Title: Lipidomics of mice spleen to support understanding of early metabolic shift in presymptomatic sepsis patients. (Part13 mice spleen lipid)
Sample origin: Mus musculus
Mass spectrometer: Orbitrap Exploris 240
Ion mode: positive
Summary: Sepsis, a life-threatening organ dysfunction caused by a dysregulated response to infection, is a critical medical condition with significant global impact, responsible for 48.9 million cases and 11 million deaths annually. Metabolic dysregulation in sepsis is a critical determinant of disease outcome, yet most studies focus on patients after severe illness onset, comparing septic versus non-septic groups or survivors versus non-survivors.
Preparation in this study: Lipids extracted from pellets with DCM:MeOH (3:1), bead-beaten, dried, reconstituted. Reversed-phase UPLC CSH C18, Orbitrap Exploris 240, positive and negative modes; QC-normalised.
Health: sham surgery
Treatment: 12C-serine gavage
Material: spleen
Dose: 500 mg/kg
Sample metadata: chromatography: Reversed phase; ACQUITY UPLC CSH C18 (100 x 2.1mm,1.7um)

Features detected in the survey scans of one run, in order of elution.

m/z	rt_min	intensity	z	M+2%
776.233	6.26	2.4e6	1	62
304.300	6.26	1.5e6	-	-
512.416	6.26	1.4e6	-	-
526.431	6.26	1.3e6	-	-
520.334	6.26	1.2e6	-	-
556.442	6.26	1.1e6	-	-
848.517	6.26	1.1e6	-	-
344.228	6.26	1.0e6	-	-
432.280	6.26	1.0e6	-	-
482.405	6.26	1.0e6	-	-
283.175	6.26	1.0e6	-	-
760.463	6.26	9.9e5	-	-
558.423	6.26	9.6e5	-	-
388.254	6.26	9.5e5	-	-
468.390	6.26	9.4e5	-	-
730.537	6.26	9.3e5	1	-
496.420	6.26	7.7e5	-	-
470.369	6.26	7.6e5	-	-
440.358	6.26	7.6e5	-	-
614.484	6.26	7.3e5	-	-
484.385	6.26	7.0e5	-	-
759.567	6.26	6.3e5	-	-
274.274	6.26	6.1e5	-	-
535.335	6.26	6.0e5	-	-
438.379	6.26	5.8e5	-	-
426.342	6.26	5.7e5	-	-
543.340	6.26	5.6e5	-	-
521.325	6.26	5.0e5	-	-
368.425	6.26	4.7e5	-	-
565.354	6.26	4.7e5	2	-
864.527	6.26	4.4e5	-	-
540.447	6.26	4.4e5	-	-
239.149	6.26	4.2e5	-	-
452.394	6.26	4.1e5	-	-
533.280	6.26	3.9e5	-	-
665.496	6.26	3.6e5	-	-
738.546	6.26	3.4e5	-	-
746.562	6.26	3.4e5	-	-
992.740	6.26	3.2e5	-	-
582.473	6.28	1.7e6	1	38
751.583	6.28	8.9e5	1	-
718.538	6.28	7.3e5	1	-
376.295	6.28	4.0e5	2	-
519.139	6.29	5.3e5	1	-
654.247	6.29	3.6e5	1	33
758.276	6.32	4.4e5	1	51
744.260	6.33	2.1e6	1	57
707.169	6.33	9.1e5	1	51
563.074	6.33	4.1e5	1	37
579.106	6.33	3.2e5	-	-
716.230	6.33	2.8e5	1	-
580.106	6.33	2.5e5	-	-
728.231	6.34	2.7e5	1	-
727.534	6.35	5.5e5	1	-
940.229	6.35	2.6e5	1	-
912.197	6.36	8.2e5	1	71
819.172	6.36	6.0e5	1	76
968.260	6.36	3.1e5	-	-
969.260	6.36	3.1e5	1	42
768.553	6.37	2.0e6	1	15
740.548	6.37	7.7e5	1	14
864.228	6.37	7.6e5	1	69
804.551	6.37	6.7e5	1	-
681.472	6.37	4.8e5	1	16
739.526	6.37	2.7e5	-	-
878.242	6.37	2.4e5	1	84
890.575	6.37	2.2e5	1	-
841.153	6.37	2.1e5	-	-
726.530	6.38	1.1e6	-	-
986.216	6.41	2.3e5	1	-
714.507	6.42	4.7e5	1	24
450.431	6.43	1.0e6	1	7
786.528	6.43	2.9e5	1	-
522.150	6.46	1.1e6	1	34
856.585	6.46	3.3e5	1	21
560.903	6.47	2.5e5	2	-
626.216	6.48	2.1e6	1	40
760.201	6.49	7.8e5	1	56
892.258	6.49	3.3e5	1	73
888.595	6.52	2.6e5	1	-
593.158	6.52	2.3e5	-	-
629.217	6.53	3.3e5	1	-
687.186	6.56	2.2e6	1	27
475.003	6.56	4.7e5	1	29
612.163	6.56	3.0e5	-	-
670.241	6.56	2.5e5	1	-
523.098	6.56	2.3e5	-	-
786.503	6.56	2.3e5	-	-
746.219	6.56	2.2e5	1	-
758.276	6.57	2.2e6	1	50
651.145	6.57	1.2e6	-	-
729.230	6.57	9.3e5	-	-
653.144	6.57	6.6e5	1	28
655.195	6.57	5.3e5	1	39
769.140	6.57	3.5e5	1	60
774.253	6.57	2.5e5	-	-
473.377	6.57	2.3e5	-	-
563.074	6.58	1.3e6	1	36
728.230	6.58	1.2e6	-	-
579.106	6.58	1.1e6	1	37
